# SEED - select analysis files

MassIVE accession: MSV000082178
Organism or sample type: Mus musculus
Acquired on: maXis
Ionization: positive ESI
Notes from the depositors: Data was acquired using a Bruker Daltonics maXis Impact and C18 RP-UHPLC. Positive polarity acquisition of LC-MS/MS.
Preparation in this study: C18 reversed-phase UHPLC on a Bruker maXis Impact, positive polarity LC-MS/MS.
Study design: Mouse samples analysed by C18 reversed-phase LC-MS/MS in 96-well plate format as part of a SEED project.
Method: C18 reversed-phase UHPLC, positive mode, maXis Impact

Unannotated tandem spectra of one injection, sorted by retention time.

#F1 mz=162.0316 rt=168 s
89.039, 467 / 107.050, 125 / 116.049, 999 / 117.054, 125 /
128.025, 200 / 134.060, 386 / 144.046, 786 / 145.051, 135 /
146.060, 100 / 148.040, 106

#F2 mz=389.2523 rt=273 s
133.104, 60 / 318.906, 57 / 387.176, 55 / 387.236, 521 /
389.252, 999

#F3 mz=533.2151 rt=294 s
142.938, 999 / 160.949, 51 / 355.263, 65 / 413.265, 104 /
415.242, 113 / 417.239, 167 / 418.241, 51 / 435.247, 163 /
530.352, 56 / 533.214, 193

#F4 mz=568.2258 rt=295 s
411.221, 512 / 412.225, 138 / 429.232, 458 / 447.243, 465 /
465.250, 197 / 509.189, 224 / 527.198, 999 / 528.201, 245 /
545.209, 540 / 546.213, 149

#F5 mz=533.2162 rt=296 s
142.938, 999 / 144.934, 43 / 160.950, 55 / 355.262, 73 /
413.266, 95 / 415.244, 95 / 417.239, 169 / 418.246, 69 /
435.247, 134 / 533.219, 187

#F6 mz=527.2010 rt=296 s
355.261, 528 / 411.220, 994 / 412.224, 252 / 429.231, 999 /
430.235, 321 / 447.241, 817 / 448.243, 200 / 465.255, 366 /
509.190, 391 / 527.198, 925

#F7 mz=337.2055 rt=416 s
290.898, 60 / 319.195, 172 / 337.204, 999

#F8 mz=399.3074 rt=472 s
231.076, 44 / 335.192, 38 / 337.202, 127 / 338.206, 40 /
399.308, 999

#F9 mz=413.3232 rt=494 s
123.116, 118 / 135.116, 116 / 147.118, 60 / 161.130, 108 /
175.145, 75 / 201.165, 55 / 203.179, 108 / 243.209, 59 /
337.201, 54 / 413.323, 999

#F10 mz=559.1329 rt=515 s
223.065, 91 / 225.059, 112 / 287.014, 69 / 299.060, 58 /
300.887, 77 / 301.058, 75 / 356.070, 98 / 357.068, 198 /
358.067, 78 / 559.130, 999

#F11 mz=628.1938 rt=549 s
223.064, 610 / 225.042, 277 / 285.010, 429 / 299.061, 650 /
300.067, 175 / 355.069, 999 / 356.069, 345 / 357.068, 230 /
359.031, 304 / 371.102, 319

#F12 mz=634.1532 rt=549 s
223.063, 90 / 225.064, 76 / 226.049, 89 / 226.951, 89 /
299.065, 120 / 301.055, 75 / 355.072, 75 / 357.071, 129 /
358.068, 68 / 634.150, 999

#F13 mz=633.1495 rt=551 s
223.064, 164 / 225.058, 96 / 285.011, 112 / 299.065, 105 /
355.070, 244 / 356.073, 89 / 357.066, 219 / 358.071, 96 /
373.095, 82 / 633.150, 999

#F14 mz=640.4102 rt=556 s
87.043, 140 / 460.813, 51 / 617.900, 68 / 640.410, 999

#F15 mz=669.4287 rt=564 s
87.043, 88 / 158.968, 49 / 203.125, 66 / 646.436, 53 /
669.432, 999

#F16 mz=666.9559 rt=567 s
87.045, 999 / 646.425, 798 / 646.934, 268

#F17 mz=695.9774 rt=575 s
87.044, 999 / 203.128, 288 / 675.447, 304 / 675.940, 224

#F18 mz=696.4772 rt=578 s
87.044, 999 / 203.129, 538 / 261.166, 270 / 675.445, 400

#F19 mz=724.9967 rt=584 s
87.044, 999 / 99.084, 169 / 101.098, 166 / 115.076, 164 /
116.871, 175 / 117.090, 259 / 175.132, 202 / 313.197, 171 /
341.193, 240 / 704.484, 245

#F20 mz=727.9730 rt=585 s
87.045, 220 / 88.047, 48 / 145.089, 48 / 704.460, 79 /
724.814, 65 / 725.139, 91 / 725.496, 219 / 725.828, 189 /
726.164, 112 / 727.972, 999

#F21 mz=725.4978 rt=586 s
87.046, 999 / 145.084, 209 / 200.120, 205 / 203.130, 242 /
261.173, 220 / 380.243, 213 / 417.241, 187 / 447.293, 197 /
704.974, 306 / 725.491, 880

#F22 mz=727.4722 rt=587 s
87.043, 113 / 203.125, 49 / 704.467, 88 / 724.821, 57 /
725.158, 73 / 725.363, 26 / 725.496, 132 / 725.829, 174 /
727.473, 999

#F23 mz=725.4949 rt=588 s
87.045, 902 / 157.121, 142 / 203.126, 270 / 341.192, 172 /
467.807, 147 / 583.891, 128 / 725.504, 999

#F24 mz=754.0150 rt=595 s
87.044, 999 / 117.092, 127 / 200.123, 161 / 203.125, 244 /
261.166, 182 / 751.497, 131

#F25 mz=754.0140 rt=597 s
81.030, 142 / 87.044, 999 / 200.122, 166 / 203.127, 290 /
417.243, 124

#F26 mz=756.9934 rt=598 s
87.045, 264 / 200.124, 41 / 203.130, 59 / 733.485, 39 /
756.994, 999

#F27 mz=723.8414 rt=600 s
87.046, 999 / 233.175, 474 / 380.751, 571 / 389.251, 557 /
438.290, 750 / 447.290, 677 / 467.315, 621 / 496.340, 861 /
720.488, 561 / 721.470, 553

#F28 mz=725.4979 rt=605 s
87.044, 140 / 175.131, 90 / 380.244, 144 / 409.270, 185 /
438.290, 139 / 467.309, 138 / 505.340, 129 / 587.546, 109 /
679.468, 130 / 725.496, 999

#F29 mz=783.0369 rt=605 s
87.044, 999 / 200.121, 439 / 203.129, 344 / 233.172, 199 /
319.211, 185 / 341.190, 230 / 725.511, 181

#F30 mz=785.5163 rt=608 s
87.044, 211 / 200.122, 42 / 203.130, 52 / 417.246, 31 /
475.290, 37 / 762.527, 38 / 783.183, 58 / 783.539, 89 /
783.890, 35 / 785.514, 999
